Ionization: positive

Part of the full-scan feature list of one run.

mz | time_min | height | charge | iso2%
501.375 | 0.77 | 8.3e4 | - | -
513.415 | 0.77 | 7.6e4 | - | -
531.405 | 0.78 | 6.3e5 | - | -
513.356 | 0.78 | 2.3e5 | 1 | -
527.482 | 0.78 | 1.6e5 | - | -
531.889 | 0.78 | 1.4e5 | - | -
549.431 | 0.78 | 1.3e5 | - | -
523.303 | 0.78 | 1.3e5 | - | -
502.397 | 0.78 | 7.4e4 | - | -
545.527 | 0.78 | 6.3e4 | - | -
535.434 | 0.79 | 3.2e5 | - | -
538.918 | 0.79 | 1.7e5 | - | -
535.921 | 0.79 | 1.5e5 | - | -
539.409 | 0.79 | 1.0e5 | - | -
536.548 | 0.79 | 1.0e5 | - | -
540.339 | 0.79 | 9.1e4 | - | -
531.257 | 0.79 | 8.5e4 | - | -
507.440 | 0.81 | 5.5e5 | 1 | -
535.508 | 0.81 | 5.5e5 | 1 | -
525.374 | 0.81 | 3.9e5 | 1 | -
547.430 | 0.81 | 2.9e5 | - | -
506.392 | 0.81 | 2.0e5 | - | -
541.425 | 0.81 | 2.0e5 | 1 | -
536.165 | 0.81 | 1.3e5 | - | -
547.358 | 0.81 | 1.0e5 | - | -
533.383 | 0.81 | 9.6e4 | - | -
539.372 | 0.81 | 9.4e4 | - | -
508.582 | 0.81 | 8.9e4 | - | -
500.300 | 0.81 | 8.7e4 | - | -
511.378 | 0.81 | 7.6e4 | - | -
525.395 | 0.81 | 6.9e4 | - | -
519.440 | 0.82 | 1.3e6 | - | -
503.373 | 0.82 | 4.4e5 | - | -
531.440 | 0.82 | 3.8e5 | - | -
506.361 | 0.82 | 3.2e5 | - | -
546.352 | 0.82 | 1.6e5 | - | -
516.412 | 0.82 | 1.3e5 | - | -
506.428 | 0.82 | 1.2e5 | - | -
503.481 | 0.82 | 6.2e4 | - | -
512.416 | 0.83 | 1.6e5 | - | -
523.524 | 0.83 | 1.4e5 | 3 | -
513.507 | 0.83 | 1.2e5 | - | -
540.448 | 0.83 | 1.0e5 | - | -
534.347 | 0.83 | 9.6e4 | - | -
548.540 | 0.83 | 9.3e4 | - | -
501.356 | 0.83 | 9.1e4 | - | -
510.282 | 0.83 | 7.5e4 | - | -
533.529 | 0.84 | 2.9e5 | - | -
503.334 | 0.84 | 1.5e5 | - | -
509.494 | 0.84 | 1.1e5 | - | -
525.289 | 0.84 | 8.1e4 | - | -
535.398 | 0.84 | 7.9e4 | - | -
522.460 | 0.85 | 3.1e6 | - | -
532.408 | 0.85 | 2.5e5 | - | -
503.408 | 0.85 | 2.4e5 | - | -
529.388 | 0.85 | 2.3e5 | - | -
532.443 | 0.85 | 1.7e5 | - | -
501.464 | 0.85 | 1.3e5 | - | -
527.373 | 0.85 | 1.3e5 | - | -
506.891 | 0.85 | 9.2e4 | - | -
557.420 | 0.89 | 2.2e5 | - | -
554.513 | 0.91 | 9.0e5 | - | -
568.566 | 0.91 | 4.4e5 | - | -
561.311 | 0.91 | 4.3e5 | - | -
559.295 | 0.91 | 2.8e5 | - | -
569.456 | 0.93 | 1.5e6 | 1 | -
596.597 | 0.93 | 5.2e5 | - | -
594.601 | 0.93 | 2.9e5 | - | -
581.419 | 0.93 | 2.7e5 | - | -
577.372 | 0.93 | 2.5e5 | - | -
568.443 | 0.93 | 2.4e5 | - | -
563.464 | 0.94 | 1.5e6 | - | -
566.523 | 0.94 | 1.3e6 | 1 | -
559.436 | 0.94 | 1.0e6 | 1 | -
557.456 | 0.94 | 3.1e5 | - | -
593.424 | 0.94 | 2.1e5 | - | -
551.328 | 0.95 | 1.4e6 | - | -
588.505 | 0.95 | 5.6e5 | - | -
553.335 | 0.95 | 2.3e5 | - | -
560.474 | 0.96 | 6.1e5 | - | -
562.315 | 0.96 | 2.8e5 | - | -
555.513 | 0.96 | 2.4e5 | - | -
564.536 | 0.96 | 2.3e5 | - | -
592.499 | 0.97 | 4.4e6 | 1 | -
587.547 | 0.97 | 4.1e6 | - | -
559.517 | 0.97 | 3.9e6 | - | -
592.537 | 0.97 | 8.9e5 | - | -
593.596 | 0.97 | 7.5e5 | - | -
577.579 | 0.97 | 6.3e5 | - | -
586.454 | 0.97 | 5.5e5 | - | -
563.537 | 0.97 | 3.9e5 | - | -
586.490 | 0.97 | 3.7e5 | - | -
579.439 | 0.97 | 2.6e5 | - | -
587.466 | 0.98 | 3.6e6 | - | -
593.456 | 0.98 | 1.9e6 | - | -
561.487 | 0.98 | 1.4e6 | - | -
589.553 | 0.98 | 4.4e5 | - | -
551.559 | 0.98 | 3.9e5 | 3 | -
572.343 | 0.98 | 3.3e5 | - | -
554.905 | 0.98 | 2.8e5 | - | -
594.552 | 0.98 | 1.7e5 | - | -
595.471 | 1.00 | 7.8e6 | - | -
589.517 | 1.00 | 1.5e6 | 1 | -
565.601 | 1.00 | 2.8e5 | - | -
597.600 | 1.00 | 2.7e5 | - | -
567.572 | 1.00 | 2.6e5 | - | -
586.540 | 1.01 | 1.0e6 | - | -
585.485 | 1.01 | 8.4e5 | - | -
577.441 | 1.01 | 5.0e5 | - | -
561.449 | 1.01 | 4.6e5 | 1 | -
594.326 | 1.01 | 2.5e5 | - | -
552.375 | 1.01 | 2.1e5 | - | -
550.629 | 1.01 | 2.0e5 | - | -
562.490 | 1.02 | 5.2e5 | - | -
609.527 | 1.06 | 3.3e5 | - | -
621.396 | 1.06 | 2.7e5 | - | -
649.515 | 1.06 | 2.1e5 | - | -
618.550 | 1.06 | 1.9e5 | - | -
615.887 | 1.06 | 1.2e5 | - | -
629.314 | 1.06 | 1.1e5 | - | -
601.445 | 1.07 | 1.3e6 | - | -
627.571 | 1.07 | 2.5e5 | - | -
649.583 | 1.07 | 2.4e5 | - | -
611.499 | 1.07 | 2.0e5 | - | -
608.472 | 1.08 | 1.7e6 | - | -
649.479 | 1.08 | 9.6e5 | - | -
631.464 | 1.08 | 5.8e5 | - | -
641.588 | 1.08 | 5.6e5 | - | -
621.534 | 1.08 | 4.3e5 | 1 | -
632.529 | 1.08 | 2.9e5 | - | -
600.606 | 1.08 | 1.5e5 | - | -
625.479 | 1.08 | 1.5e5 | - | -
639.348 | 1.08 | 1.3e5 | - | -
625.446 | 1.09 | 8.7e5 | 1 | -
606.479 | 1.09 | 8.3e5 | - | -
643.567 | 1.09 | 4.3e5 | - | -
647.519 | 1.09 | 3.3e5 | 1 | -
612.504 | 1.09 | 1.6e5 | - | -
642.618 | 1.10 | 3.0e5 | - | -
619.917 | 1.10 | 2.8e5 | - | -
648.629 | 1.10 | 2.6e5 | - | -
616.534 | 1.10 | 2.2e5 | - | -
609.570 | 1.10 | 2.2e5 | - | -
637.559 | 1.10 | 1.5e5 | - | -
600.440 | 1.10 | 1.4e5 | - | -
645.445 | 1.12 | 5.1e5 | - | -
631.526 | 1.12 | 4.6e5 | - | -
617.444 | 1.12 | 3.6e5 | - | -
635.595 | 1.12 | 3.3e5 | 1 | -
613.516 | 1.12 | 3.2e5 | 1 | -
635.461 | 1.12 | 2.4e5 | - | -
612.182 | 1.12 | 2.3e5 | - | -
606.617 | 1.12 | 2.2e5 | - | -
639.573 | 1.12 | 1.8e5 | - | -
613.588 | 1.12 | 1.2e5 | - | -
614.485 | 1.13 | 3.4e6 | - | -
640.585 | 1.13 | 1.2e6 | - | -
618.617 | 1.13 | 9.7e5 | - | -
632.565 | 1.13 | 5.3e5 | - | -
617.543 | 1.13 | 4.4e5 | - | -
635.856 | 1.13 | 2.7e5 | - | -
611.355 | 1.13 | 2.6e5 | 1 | -
647.491 | 1.13 | 2.1e5 | - | -
639.532 | 1.13 | 1.8e5 | - | -
624.433 | 1.13 | 1.7e5 | - | -
620.628 | 1.13 | 1.6e5 | - | -
649.331 | 1.13 | 1.5e5 | - | -
636.662 | 1.13 | 1.4e5 | - | -
634.486 | 1.14 | 1.8e6 | - | -
624.505 | 1.14 | 8.9e5 | - | -
607.436 | 1.14 | 4.1e5 | - | -
641.441 | 1.14 | 4.0e5 | 1 | -
625.631 | 1.14 | 3.8e5 | - | -
644.596 | 1.14 | 2.2e5 | - | -
643.457 | 1.14 | 1.7e5 | - | -
631.114 | 1.14 | 1.5e5 | - | -
612.470 | 1.15 | 1.5e6 | - | -
621.448 | 1.15 | 8.8e5 | 1 | -
638.570 | 1.15 | 4.4e5 | - | -
648.465 | 1.15 | 2.0e5 | - | -
646.648 | 1.15 | 2.0e5 | - | -
646.613 | 1.15 | 1.9e5 | - | -
608.633 | 1.15 | 1.2e5 | - | -
611.543 | 1.16 | 6.9e5 | - | -
637.480 | 1.16 | 5.1e5 | 1 | -
626.572 | 1.16 | 4.5e5 | - | -
611.184 | 1.16 | 3.7e5 | - | -
606.519 | 1.16 | 3.2e5 | - | -
600.556 | 1.16 | 3.0e5 | - | -
617.580 | 1.16 | 2.4e5 | - | -
625.517 | 1.17 | 2.8e6 | 1 | -
633.509 | 1.17 | 1.9e6 | - | -
627.349 | 1.17 | 1.4e6 | - | -
630.481 | 1.17 | 1.1e6 | - | -
635.496 | 1.17 | 7.8e5 | - | -
619.881 | 1.17 | 7.7e5 | - | -
634.583 | 1.17 | 4.0e5 | - | -
634.643 | 1.17 | 2.4e5 | - | -
602.522 | 1.19 | 1.4e7 | - | -
607.468 | 1.19 | 4.5e6 | - | -
